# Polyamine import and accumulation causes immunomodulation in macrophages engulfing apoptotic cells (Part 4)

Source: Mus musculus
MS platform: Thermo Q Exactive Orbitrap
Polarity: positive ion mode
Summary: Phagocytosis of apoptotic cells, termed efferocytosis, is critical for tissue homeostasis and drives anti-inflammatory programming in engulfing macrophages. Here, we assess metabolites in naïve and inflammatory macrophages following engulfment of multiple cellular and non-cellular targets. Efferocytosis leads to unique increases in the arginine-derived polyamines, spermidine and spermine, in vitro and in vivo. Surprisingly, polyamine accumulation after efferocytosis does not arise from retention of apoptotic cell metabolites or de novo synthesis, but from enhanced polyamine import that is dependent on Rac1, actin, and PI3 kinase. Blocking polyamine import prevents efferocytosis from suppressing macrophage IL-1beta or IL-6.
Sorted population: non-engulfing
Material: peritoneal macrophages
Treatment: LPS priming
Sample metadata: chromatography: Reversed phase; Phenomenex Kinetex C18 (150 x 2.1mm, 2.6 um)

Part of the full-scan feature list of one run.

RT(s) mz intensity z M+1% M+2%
35 99.532 1.6e7 - - -
35 131.974 1.5e7 1 2 -
35 81.521 6.6e6 - - -
35 172.956 4.5e6 1 3 25
35 180.989 3.8e6 1 4 11
35 97.515 3.2e6 1 10 4
35 152.995 2.4e6 - - -
35 287.888 2.3e6 - - -
35 328.914 2.1e6 1 10 -
35 170.985 1.5e6 - - -
35 110.020 6.4e7 1 0 -
35 167.012 3.0e7 1 4 1
35 125.986 2.3e7 1 3 1
35 143.997 1.4e7 1 3 -
35 97.992 6.0e6 - - -
35 79.019 5.8e6 - - -
35 110.522 4.8e6 - - -
35 271.916 4.3e6 1 4 -
35 109.023 4.1e6 1 4 4
35 99.014 3.6e6 - - -
35 111.969 2.6e6 - - -
35 70.013 2.5e6 - - -
35 312.942 2.1e6 1 10 -
35 90.526 4.0e7 - - -
35 83.061 2.1e7 - - -
35 139.018 6.4e6 1 4 -
35 102.536 4.2e6 - - -
35 122.547 3.5e6 - - -
35 91.028 2.3e6 - - -
35 116.002 2.0e6 - - -
35 94.046 8.2e6 - - -
35 82.538 5.8e6 - - -
35 151.035 5.7e6 1 3 12
35 123.040 3.8e6 1 11 12
35 128.019 1.8e6 1 10 13
36 90.977 4.2e6 - - -
36 88.024 2.9e6 - - -
36 146.165 9.2e6 1 9 -
36 99.532 1.4e7 - - -
36 288.921 1.2e7 - - -
36 220.934 1.0e7 1 3 -
36 112.087 7.1e6 1 4 -
36 356.908 5.6e6 1 6 -
36 424.895 5.2e6 1 6 -
36 193.973 3.2e6 - - -
36 152.947 2.2e6 - - -
36 304.894 2.1e6 - - -
37 111.039 1.7e7 - - -
37 185.115 5.3e6 1 9 -
37 492.883 4.0e6 1 8 -
37 560.870 3.3e6 - - -
37 628.857 2.6e6 - - -
37 696.845 2.4e6 - - -
37 764.832 2.0e6 - - -
37 631.866 1.7e6 - - -
37 665.859 1.5e6 - - -
37 699.853 1.5e6 - - -
37 124.037 1.5e6 - - -
37 362.925 4.7e7 1 5 2
37 430.912 4.1e7 1 7 2
37 294.938 3.5e7 1 4 2
37 498.900 2.7e7 1 8 3
37 566.887 2.4e7 1 8 3
37 634.874 2.0e7 1 10 3
37 702.862 1.7e7 1 11 -
37 770.849 1.3e7 1 13 -
37 838.836 8.9e6 1 12 -
37 668.868 5.7e6 - - -
37 906.824 5.2e6 - - -
37 736.855 5.2e6 - - -
37 600.880 4.3e6 - - -
37 804.842 3.5e6 - - -
37 974.811 2.9e6 - - -
37 514.874 2.8e6 - - -
37 872.830 2.4e6 - - -
37 582.861 2.1e6 - - -
37 642.861 2.0e6 - - -
37 710.848 1.8e6 - - -
37 676.855 1.8e6 - - -
37 650.848 1.7e6 - - -
37 718.835 1.6e6 - - -
37 744.842 1.6e6 - - -
37 226.951 2.2e8 1 3 1
37 90.977 1.7e8 1 1 -
37 158.964 7.3e7 - - -
37 242.925 1.9e7 1 3 6
37 105.043 7.8e6 - - -
37 378.899 5.2e6 - - -
37 446.886 4.5e6 1 5 -
37 106.951 4.5e6 - - -
37 310.912 4.0e6 - - -
37 174.938 2.8e6 - - -
37 132.003 2.8e6 - - -
37 436.880 2.3e6 - - -
37 504.867 1.7e6 - - -
38 80.948 1.7e7 - - -
38 420.884 1.3e7 - - -
38 488.871 8.6e6 - - -
38 556.858 7.2e6 - - -
38 232.917 4.9e6 - - -
38 300.904 3.8e6 - - -
38 760.820 3.0e6 - - -
38 490.868 2.6e6 - - -
38 368.891 2.1e6 - - -
38 828.808 1.8e6 - - -
38 626.843 1.6e6 - - -
38 254.899 1.5e6 - - -
38 352.897 1.7e7 - - -
38 284.909 1.4e7 - - -
38 410.855 1.1e7 - - -
38 412.852 6.6e6 - - -
38 354.893 5.1e6 - - -
38 286.906 4.7e6 - - -
38 422.880 3.7e6 - - -
38 368.871 2.3e6 - - -
38 290.875 1.8e6 - - -
38 436.858 1.8e6 - - -
38 300.883 1.6e6 - - -
38 216.922 1.0e8 1 2 32
38 148.935 1.5e7 - - -
38 274.881 1.5e7 - - -
38 232.896 1.3e7 - - -
38 342.868 1.2e7 - - -
38 276.878 9.5e6 - - -
38 332.839 9.4e6 - - -
38 334.836 8.4e6 - - -
38 402.823 8.2e6 - - -
38 400.826 7.8e6 - - -
38 344.865 7.3e6 - - -
38 234.893 4.6e6 - - -
38 150.932 4.4e6 - - -
38 470.811 4.2e6 - - -
38 468.813 4.2e6 - - -
38 290.854 2.2e6 - - -
38 358.842 1.8e6 - - -
38 278.875 1.5e6 - - -
38 360.839 1.5e6 - - -
39 82.945 4.6e7 - - -
39 206.894 4.1e7 - - -
39 208.891 2.7e7 - - -
39 96.922 1.9e7 - - -
39 138.906 1.8e7 - - -
39 264.852 1.7e7 - - -
39 266.849 1.6e7 - - -
39 140.903 1.1e7 - - -
39 324.807 8.9e6 - - -
39 392.794 8.5e6 - - -
39 222.867 7.1e6 - - -
39 390.797 7.1e6 - - -
39 322.810 6.7e6 - - -
39 382.766 6.2e6 - - -
39 98.919 5.4e6 - - -
39 268.846 4.9e6 - - -
39 224.864 4.8e6 - - -
39 280.091 4.4e6 - - -
39 210.888 4.0e6 - - -
39 384.763 4.0e6 - - -
39 380.769 3.9e6 - - -
39 326.804 3.8e6 - - -
39 440.724 3.0e6 - - -
39 280.826 3.0e6 - - -
39 282.823 2.8e6 - - -
39 261.087 2.6e6 - - -
39 112.896 2.5e6 - - -
39 340.781 2.1e6 - - -
39 121.975 2.0e6 - - -
39 142.900 1.7e6 - - -
39 438.727 1.5e6 - - -
39 203.052 1.9e8 1 7 1
39 80.948 1.3e8 - - -
39 219.026 2.0e7 1 6 7
39 198.862 1.2e7 - - -
39 196.865 1.1e7 - - -
39 225.034 1.1e7 - - -
39 244.079 6.2e6 1 8 -
39 271.039 4.9e6 - - -
39 328.998 3.5e6 - - -
39 200.859 3.3e6 - - -
39 272.794 2.8e6 - - -
39 270.797 2.0e6 - - -
39 113.108 2.0e6 - - -
39 212.839 1.8e6 - - -
39 214.836 1.8e6 - - -
39 83.061 1.5e7 - - -
39 104.107 1.5e7 1 5 -
39 318.969 1.1e7 1 6 63
39 383.115 1.1e7 1 13 -
39 261.010 8.9e6 1 6 30
39 376.927 6.1e6 1 6 100
39 494.841 3.7e6 - - -
39 492.844 2.5e6 - - -
39 496.838 2.5e6 - - -
39 380.921 1.8e6 - - -
40 323.010 4.3e6 - - -
40 118.086 3.1e6 - - -
40 162.112 1.9e6 - - -
40 380.969 1.7e6 - - -
40 132.077 9.6e6 - - -
40 116.071 2.2e6 - - -
41 194.117 6.2e6 - - -
41 139.050 4.6e6 - - -
41 204.123 3.0e6 - - -
41 224.128 2.3e6 - - -
41 121.040 2.1e6 - - -
41 178.122 1.8e6 - - -
41 74.061 4.2e7 1 6 -
41 164.930 3.5e7 - - -
41 98.985 3.1e7 - - -
41 82.946 2.3e7 - - -
41 256.820 1.5e7 - - -
41 254.823 1.2e7 - - -
41 74.097 9.5e6 - - -
41 222.888 8.3e6 - - -
41 258.817 7.1e6 - - -
41 314.778 6.3e6 - - -
41 280.846 4.7e6 - - -
41 372.737 4.7e6 - - -
41 316.776 4.4e6 - - -
41 312.781 4.0e6 - - -
41 374.734 3.9e6 - - -
41 180.904 3.8e6 - - -
41 282.843 3.0e6 - - -
41 430.695 2.7e6 - - -
41 432.692 2.7e6 - - -
41 370.740 2.5e6 - - -
41 340.802 2.2e6 - - -
41 490.651 1.8e6 - - -
41 192.138 1.7e6 - - -
41 398.760 1.6e6 - - -
41 376.731 1.6e6 - - -
41 488.654 1.5e6 - - -
41 434.689 1.5e6 - - -
41 80.948 5.9e7 - - -
41 76.040 7.5e6 1 2 -
41 260.862 2.6e6 - - -
42 98.984 3.8e7 - - -
42 142.948 3.3e7 - - -
42 258.865 4.3e6 - - -
42 224.885 2.6e6 - - -
42 200.906 1.9e6 - - -
42 316.823 1.8e6 - - -
42 318.820 1.7e6 - - -
42 338.805 2.3e6 - - -
43 83.061 4.2e7 - - -
43 140.011 9.7e6 - - -
43 320.865 1.8e6 - - -
44 83.061 4.0e7 - - -
44 262.906 5.6e6 - - -
44 98.985 4.2e7 - - -
44 83.061 4.1e7 - - -
44 84.056 1.8e6 - - -
44 240.924 1.7e6 - - -
45 74.061 1.9e7 - - -
45 123.055 2.6e6 1 6 -
46 72.082 3.4e6 1 4 -
46 113.071 2.4e6 - - -
46 114.092 2.2e6 - - -
46 88.076 1.6e6 1 5 -
48 74.061 1.1e7 - - -
49 83.061 2.0e7 - - -
49 170.096 3.5e6 1 11 -
51 76.040 5.3e6 - - -
52 74.097 6.3e6 - - -
52 172.977 2.0e6 - - -
52 154.990 2.9e6 - - -
54 102.034 5.2e6 - - -
54 98.512 3.9e6 - - -
54 170.096 2.9e6 - - -
54 172.956 2.7e6 - - -
54 154.990 3.1e6 - - -
55 170.096 2.9e6 - - -
57 83.061 2.1e7 - - -
57 74.097 6.7e6 - - -
57 102.034 5.9e6 - - -
57 154.990 3.5e6 1 5 -
57 170.096 2.8e6 - - -
59 83.061 2.1e7 - - -
62 83.061 2.1e7 - - -
62 102.034 7.3e6 - - -
62 74.097 6.7e6 - - -
62 170.096 3.0e6 - - -
63 102.034 6.8e6 - - -
64 381.985 2.6e6 - - -
64 90.526 4.6e6 - - -
65 83.061 2.0e7 - - -
67 102.034 7.2e6 - - -
68 170.096 3.0e6 - - -
70 83.061 2.5e7 - - -
71 102.034 7.8e6 - - -
71 167.013 5.1e6 - - -
73 83.061 2.2e7 - - -
73 154.990 2.7e6 - - -
73 170.096 3.0e6 - - -
74 83.061 2.3e7 - - -
74 102.034 7.0e6 - - -
74 76.040 5.6e6 - - -
74 167.013 4.8e6 - - -
74 90.526 4.4e6 - - -
74 154.990 2.9e6 - - -
74 143.997 2.1e6 - - -
76 90.526 4.4e6 - - -
76 167.013 4.3e6 - - -
78 83.061 2.4e7 - - -
79 170.096 3.0e6 - - -
79 293.097 1.8e7 1 10 2
79 346.008 1.3e7 1 11 2
79 102.034 6.9e6 - - -
79 74.097 6.8e6 - - -
79 315.079 4.7e6 1 10 2
79 163.133 2.2e6 - - -
80 170.096 3.0e6 - - -
82 74.097 6.1e6 - - -
83 83.061 2.4e7 - - -
83 102.034 7.6e6 - - -
83 182.985 5.1e6 - - -
83 167.013 5.0e6 1 5 -
83 90.526 4.9e6 - - -
83 154.990 3.6e6 - - -
83 125.986 3.2e6 1 3 -
83 113.964 3.0e6 1 2 -
83 113.071 2.3e6 - - -
83 143.997 2.2e6 1 3 -
83 110.020 5.3e6 - - -
84 76.040 5.7e6 - - -
84 170.096 3.2e6 - - -
85 102.034 7.2e6 - - -
85 90.526 4.9e6 - - -
85 141.958 1.7e6 1 3 -
85 110.020 5.4e6 - - -
85 99.532 3.6e6 - - -
85 111.039 2.6e6 - - -
86 98.512 4.3e6 - - -
88 170.096 2.8e6 - - -
90 167.012 4.8e6 - - -
90 154.990 3.1e6 - - -
90 170.096 2.9e6 - - -
90 76.040 5.9e6 - - -
91 83.061 2.6e7 - - -
91 167.012 5.2e6 - - -
91 163.133 2.3e6 - - -
91 102.034 7.7e6 - - -
93 170.096 2.9e6 - - -
93 114.092 1.8e6 - - -
95 76.040 5.6e6 - - -
95 74.097 6.8e6 - - -
95 182.985 3.2e6 - - -
95 163.133 2.3e6 - - -
97 83.061 2.5e7 - - -
98 170.096 2.9e6 - - -
99 111.021 4.6e6 - - -
101 194.117 4.2e6 - - -
101 113.071 1.8e6 - - -
102 83.061 3.1e7 - - -
102 74.097 8.2e6 - - -
102 110.020 3.9e6 - - -
102 111.021 9.8e6 - - -
102 128.143 6.6e6 1 7 -
102 156.990 2.8e6 - - -
103 192.138 1.8e6 1 11 -
103 170.096 2.7e6 - - -
103 300.201 2.1e6 - - -
104 74.097 9.7e6 - - -
104 102.034 7.9e6 - - -
104 100.076 2.6e6 1 6 -
104 344.227 2.2e6 - - -
104 139.018 1.7e6 - - -
104 156.991 3.9e6 - - -
104 178.134 2.8e6 1 10 -
105 83.061 6.4e7 - - -
105 114.092 3.8e6 1 6 -
106 130.159 1.1e7 1 8 -
106 170.117 3.3e6 1 8 -
106 188.128 1.9e6 1 9 -
107 74.097 1.0e7 - - -
107 111.021 1.9e7 - - -
107 110.020 5.7e6 1 2 -
107 156.990 4.6e6 - - -
108 184.985 3.9e6 1 5 36
108 195.993 1.7e6 - - -
108 111.020 2.3e7 1 0 5
108 112.018 8.9e6 - - -
108 156.990 5.7e6 1 4 33
108 139.988 3.0e6 - - -
108 154.990 2.7e6 - - -
108 122.547 2.2e6 - - -
108 111.522 1.9e6 - - -
108 84.064 7.6e6 - - -
108 172.133 1.0e7 1 9 -
108 217.191 4.7e6 1 10 -
109 131.533 7.5e6 - - -
109 83.061 1.7e8 - - -
109 110.020 7.1e6 - - -
109 109.522 1.8e6 - - -
110 74.097 1.2e7 1 4 -
110 131.533 8.6e6 - - -
110 132.531 3.2e6 - - -
110 124.087 2.3e6 - - -
110 158.190 1.8e6 1 12 -
111 83.061 1.9e8 - - -
111 74.097 1.2e7 - - -
